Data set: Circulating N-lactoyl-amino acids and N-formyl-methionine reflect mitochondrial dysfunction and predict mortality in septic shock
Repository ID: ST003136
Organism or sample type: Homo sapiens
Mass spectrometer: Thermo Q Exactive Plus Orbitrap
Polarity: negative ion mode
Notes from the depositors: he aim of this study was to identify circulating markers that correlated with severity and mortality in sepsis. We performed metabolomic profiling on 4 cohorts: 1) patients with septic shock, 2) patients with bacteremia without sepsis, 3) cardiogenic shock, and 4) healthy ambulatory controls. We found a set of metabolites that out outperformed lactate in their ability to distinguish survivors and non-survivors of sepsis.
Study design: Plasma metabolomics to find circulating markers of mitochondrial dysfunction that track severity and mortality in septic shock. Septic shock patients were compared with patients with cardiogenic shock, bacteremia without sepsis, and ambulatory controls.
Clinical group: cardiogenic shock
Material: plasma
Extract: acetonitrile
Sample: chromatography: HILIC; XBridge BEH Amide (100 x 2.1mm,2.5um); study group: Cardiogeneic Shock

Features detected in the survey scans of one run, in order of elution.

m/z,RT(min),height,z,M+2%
244.059,5.66,1.7e5,-,-
222.098,5.66,1.5e5,-,-
200.981,5.66,1.5e5,-,-
287.076,5.66,9.5e4,-,-
92.026,5.66,9.2e4,-,-
165.048,5.66,7.5e4,-,-
134.047,5.66,7.3e4,-,-
106.041,5.66,7.2e4,-,-
77.016,5.66,6.3e4,-,-
138.020,5.66,6.2e4,-,-
143.071,5.66,5.7e4,-,-
293.176,5.66,5.5e4,-,-
182.970,5.68,7.5e5,-,-
236.861,5.68,3.2e5,-,-
99.009,5.68,1.9e5,-,-
95.986,5.68,1.5e5,-,-
334.838,5.68,1.4e5,-,-
72.970,5.68,1.2e5,-,-
432.815,5.68,5.9e4,-,-
166.984,5.68,5.4e4,-,-
101.061,5.70,1.0e6,-,-
117.019,5.70,6.6e5,-,-
191.056,5.70,5.5e5,-,-
99.045,5.70,3.0e5,-,-
91.030,5.70,2.4e5,-,-
143.108,5.70,6.4e4,-,-
257.063,5.72,4.5e5,-,-
259.091,5.72,4.1e5,-,-
111.009,5.72,9.1e4,-,-
278.986,5.74,1.0e6,-,-
179.038,5.74,9.4e5,-,-
174.037,5.74,4.1e5,-,-
116.024,5.74,3.1e5,-,-
115.004,5.74,7.9e4,-,-
484.040,5.76,1.1e6,-,-
170.043,5.76,1.1e6,-,-
360.989,5.76,1.0e6,-,-
141.033,5.76,7.0e5,-,-
648.046,5.76,5.0e5,-,-
198.027,5.76,4.6e5,-,-
